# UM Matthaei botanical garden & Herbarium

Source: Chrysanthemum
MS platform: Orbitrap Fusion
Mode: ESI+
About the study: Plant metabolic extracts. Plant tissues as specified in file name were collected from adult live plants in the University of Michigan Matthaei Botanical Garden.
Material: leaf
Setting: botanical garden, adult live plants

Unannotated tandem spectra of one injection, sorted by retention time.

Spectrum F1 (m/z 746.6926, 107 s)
> [122.9247,67]
> [190.9119,29]
> [206.8859,60]
> [258.8993,17]
> [274.8732,100]
> [290.8473,40]
> [342.8610,5]
> [358.8341,5]
> [426.8212,6]

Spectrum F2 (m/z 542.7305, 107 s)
> [122.9247,66]
> [206.8858,100]
> [290.8472,24]

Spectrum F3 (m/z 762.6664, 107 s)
> [122.9247,69]
> [190.9120,25]
> [206.8859,100]
> [258.8994,5]
> [274.8732,91]
> [290.8473,84]
> [358.8342,12]
> [426.8216,7]
> [442.7961,5]

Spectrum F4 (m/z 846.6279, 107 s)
> [122.9247,46]
> [190.9119,13]
> [206.8859,88]
> [258.8997,4]
> [274.8732,77]
> [290.8472,100]
> [358.8339,14]
> [426.8215,8]
> [442.7943,13]

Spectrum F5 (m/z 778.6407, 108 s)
> [122.9246,38]
> [190.9121,7]
> [206.8859,95]
> [274.8732,39]
> [290.8472,100]
> [358.8329,8]
> [374.8078,5]
> [442.7963,7]
> [746.4080,4]

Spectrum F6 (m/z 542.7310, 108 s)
> [122.9247,57]
> [206.8859,100]
> [290.8473,28]

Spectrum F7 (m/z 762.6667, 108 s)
> [56.9382,5]
> [122.9247,71]
> [190.9124,27]
> [206.8858,100]
> [225.0629,7]
> [246.2006,7]
> [274.8734,86]
> [290.8473,79]
> [358.8340,9]
> [426.8223,10]
> [484.8520,7]
> [543.4449,7]
> [668.7940,8]

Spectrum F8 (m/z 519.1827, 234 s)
> [140.9364,2]
> [167.0548,4]
> [205.0469,23]
> [262.7674,2]
> [297.1064,2]
> [299.0614,9]
> [444.1396,5]
> [489.1723,16]
> [519.1838,100]

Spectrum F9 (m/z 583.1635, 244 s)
> [167.0308,7]
> [170.9027,4]
> [245.0628,10]
> [245.8715,4]
> [361.0879,19]
> [379.1008,53]
> [583.1629,100]

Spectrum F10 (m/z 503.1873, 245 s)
> [60.9332,7]
> [82.9390,9]
> [89.0603,28]
> [137.0600,59]
> [158.9965,16]
> [161.0604,13]
> [163.0748,12]
> [175.0752,53]
> [260.8742,10]
> [279.1004,16]
> [291.1014,16]
> [299.0614,21]
> [300.3711,10]
> [311.1273,31]
> [323.1281,43]
> [337.1701,16]
> [355.1756,13]
> [375.9738,10]
> [457.2112,97]
> [459.1822,17]
> [475.2212,100]

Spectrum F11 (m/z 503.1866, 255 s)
> [289.0881,5]
> [317.0835,5]
> [333.0793,22]
> [335.0948,14]
> [471.1837,100]
> [485.1991,7]

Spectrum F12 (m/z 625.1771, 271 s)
> [163.9375,6]
> [167.0321,7]
> [287.0500,59]
> [301.0711,21]
> [361.0887,21]
> [379.0997,41]
> [429.3229,6]
> [625.1707,100]

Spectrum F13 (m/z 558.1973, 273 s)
> [71.9693,2]
> [84.0814,40]
> [104.0918,3]
> [105.0965,2]
> [144.1015,10]
> [221.8565,3]
> [270.1335,7]
> [271.0602,56]
> [288.1434,27]
> [318.7529,3]
> [466.2111,3]
> [558.1959,100]

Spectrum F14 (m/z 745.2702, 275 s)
> [137.0597,35]
> [167.0702,6]
> [181.0495,5]
> [235.0968,4]
> [357.1329,24]
> [387.1437,100]

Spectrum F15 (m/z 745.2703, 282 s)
> [137.0597,41]
> [167.0701,8]
> [181.0488,6]
> [235.0977,6]
> [355.1191,5]
> [357.1329,21]
> [387.1439,100]

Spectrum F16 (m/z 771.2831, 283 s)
> [64.0302,2]
> [75.9054,3]
> [78.9070,3]
> [84.0551,3]
> [149.8649,3]
> [175.0346,3]
> [219.0626,4]
> [351.1046,7]
> [365.1191,9]
> [412.1479,13]
> [427.4547,3]
> [431.4352,3]
> [609.2331,32]
> [747.6066,8]
> [771.2817,100]

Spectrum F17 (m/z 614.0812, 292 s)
> [68.9235,5]
> [296.1395,6]
> [325.0016,9]
> [343.0149,17]
> [361.0229,100]
> [379.0334,25]
> [385.0233,12]
> [399.0380,8]
> [403.0339,19]
> [445.0402,7]
> [469.0494,9]
> [487.0537,27]
> [505.0670,11]
> [523.0749,23]
> [547.0721,31]
> [565.0886,12]
> [591.0649,10]

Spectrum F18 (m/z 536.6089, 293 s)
> [163.0390,8]
> [287.0550,70]
> [288.0583,100]
> [289.0604,14]

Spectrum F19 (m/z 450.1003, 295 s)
> [271.0600,37]
> [272.0634,100]
> [273.0656,67]
> [274.0681,97]
> [450.1006,11]

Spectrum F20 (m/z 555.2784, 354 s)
> [140.0963,6]
> [163.0385,14]
> [214.1733,6]
> [234.0890,7]
> [249.8191,6]
> [307.0567,50]
> [333.0784,33]
> [334.8924,16]
> [334.9352,19]
> [334.9912,7]
> [335.0941,22]
> [469.1089,13]
> [529.6614,7]
> [555.2762,100]

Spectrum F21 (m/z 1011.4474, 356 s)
> [439.2004,77]
> [457.2112,98]
> [480.2300,6]
> [481.2107,100]
> [499.2215,94]
> [525.2006,66]

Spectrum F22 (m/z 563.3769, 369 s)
> [177.0884,89]
> [188.9263,5]
> [193.1196,7]
> [207.0988,100]
> [223.1297,56]
> [241.9328,5]
> [253.1407,72]
> [268.0407,5]
> [283.1515,22]
> [329.1937,14]
> [334.9411,16]
> [334.9801,9]
> [382.9300,5]
> [408.0088,5]

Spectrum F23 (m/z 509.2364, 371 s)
> [86.0970,20]
> [87.1001,4]
> [227.0827,5]
> [228.0868,5]
> [245.0611,4]
> [289.0529,51]
> [423.2326,3]
> [465.2458,23]
> [479.7032,2]
> [509.2368,100]

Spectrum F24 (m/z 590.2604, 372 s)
> [57.0707,9]
> [82.9088,5]
> [122.0685,6]
> [127.0394,14]
> [152.0621,18]
> [165.0698,15]
> [167.0854,18]
> [233.0560,6]
> [266.1537,14]
> [284.1642,100]
> [334.9173,9]
> [334.9573,17]
> [335.0340,6]
> [414.8223,6]
> [582.8193,6]

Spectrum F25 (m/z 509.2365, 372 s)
> [86.0970,20]
> [87.1005,3]
> [227.0830,3]
> [228.0866,4]
> [245.0648,3]
> [261.1822,2]
> [262.7268,2]
> [271.0408,3]
> [289.0528,44]
> [423.2336,5]
> [447.2342,9]
> [465.2459,32]
> [491.2246,23]
> [509.2366,100]

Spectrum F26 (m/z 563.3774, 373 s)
> [131.1065,5]
> [177.0883,79]
> [193.1191,10]
> [207.0989,100]
> [223.1301,46]
> [253.1409,69]
> [283.1519,19]
> [322.3317,4]
> [329.1925,17]
> [334.9146,9]
> [334.9536,9]
> [369.2238,9]
> [438.9073,4]
> [447.0095,4]
> [492.9418,5]

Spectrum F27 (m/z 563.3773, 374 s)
> [177.0882,100]
> [193.1189,8]
> [206.2333,4]
> [207.0989,99]
> [223.1299,47]
> [253.1407,72]
> [259.8769,5]
> [283.1512,25]
> [299.1832,7]
> [329.1922,21]
> [334.9051,8]
> [334.9464,16]

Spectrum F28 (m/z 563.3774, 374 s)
> [131.1068,9]
> [177.0882,75]
> [193.1196,10]
> [207.0988,100]
> [223.1302,47]
> [253.1406,67]
> [283.1515,20]
> [329.1914,18]
> [334.8946,6]
> [334.9342,16]
> [334.9925,5]

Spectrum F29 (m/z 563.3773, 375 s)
> [82.9230,4]
> [128.0494,4]
> [177.0884,98]
> [193.1196,16]
> [207.0990,100]
> [223.1302,53]
> [253.1410,71]
> [271.2810,4]
> [283.1511,27]
> [299.1820,7]
> [329.1940,22]
> [334.9217,15]
> [334.9623,5]
> [334.9818,5]
> [387.1375,5]
> [552.4012,5]

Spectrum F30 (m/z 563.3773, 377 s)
> [177.0884,80]
> [193.1204,10]
> [207.0991,100]
> [223.1306,50]
> [253.1410,76]
> [283.1501,24]
> [329.1929,18]
> [334.9117,9]
> [334.9489,8]

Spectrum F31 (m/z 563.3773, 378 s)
> [131.1077,5]
> [177.0883,89]
> [193.1194,10]
> [207.0990,100]
> [223.1302,41]
> [253.1408,73]
> [283.1520,19]
> [299.1842,5]
> [329.1934,14]
> [369.2240,6]

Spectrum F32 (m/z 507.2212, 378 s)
> [120.0811,13]
> [169.8881,5]
> [198.9914,6]
> [241.1574,6]
> [243.0467,5]
> [243.1733,8]
> [245.0639,7]
> [259.1664,30]
> [287.0364,46]
> [289.0530,67]
> [441.1379,5]
> [463.2299,36]
> [507.2184,100]

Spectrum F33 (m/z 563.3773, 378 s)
> [177.0883,99]
> [193.1200,12]
> [207.0989,100]
> [223.1303,54]
> [253.1410,67]
> [283.1515,26]
> [295.8773,4]
> [299.1816,6]
> [329.1924,15]
> [369.2286,4]

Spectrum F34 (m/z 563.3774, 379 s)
> [177.0883,94]
> [193.1196,11]
> [207.0989,100]
> [223.1302,51]
> [253.1407,68]
> [283.1516,27]
> [329.1930,25]

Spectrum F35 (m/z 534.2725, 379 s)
> [80.0768,5]
> [115.8578,4]
> [145.0692,4]
> [184.0732,88]
> [286.0805,7]
> [286.1814,6]
> [334.8893,9]
> [334.9283,15]
> [335.0035,5]
> [367.0503,5]
> [385.1262,5]
> [476.2272,10]
> [534.2716,100]

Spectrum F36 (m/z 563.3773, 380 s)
> [177.0883,90]
> [193.1199,8]
> [207.0989,100]
> [223.1301,50]
> [253.1409,68]
> [263.7486,4]
> [283.1512,31]
> [329.1929,17]
> [369.2282,7]

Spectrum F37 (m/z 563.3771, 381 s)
> [131.1069,4]
> [177.0883,100]
> [193.1196,16]
> [207.0989,94]
> [223.1302,53]
> [253.1408,66]
> [283.1515,25]
> [329.1929,17]
> [369.2248,6]
> [387.1325,5]

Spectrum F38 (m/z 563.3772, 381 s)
> [131.1077,5]
> [177.0882,96]
> [193.1202,17]
> [207.0988,100]
> [223.1305,52]
> [253.1406,71]
> [283.1521,19]
> [299.1805,4]
> [329.1936,14]
> [334.9055,10]
> [334.9470,10]
> [440.3844,4]

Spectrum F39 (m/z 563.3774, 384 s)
> [82.9236,5]
> [177.0882,100]
> [193.1196,10]
> [207.0990,81]
> [223.1300,51]
> [253.1407,69]
> [283.1511,22]
> [299.1826,6]
> [327.6665,5]
> [329.1937,16]
> [334.8621,13]
> [369.2259,5]

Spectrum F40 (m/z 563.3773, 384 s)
> [177.0883,100]
> [193.1197,11]
> [207.0990,90]
> [223.1301,45]
> [253.1405,74]
> [283.1527,23]
> [329.1944,16]
> [334.9276,14]
> [369.2244,6]
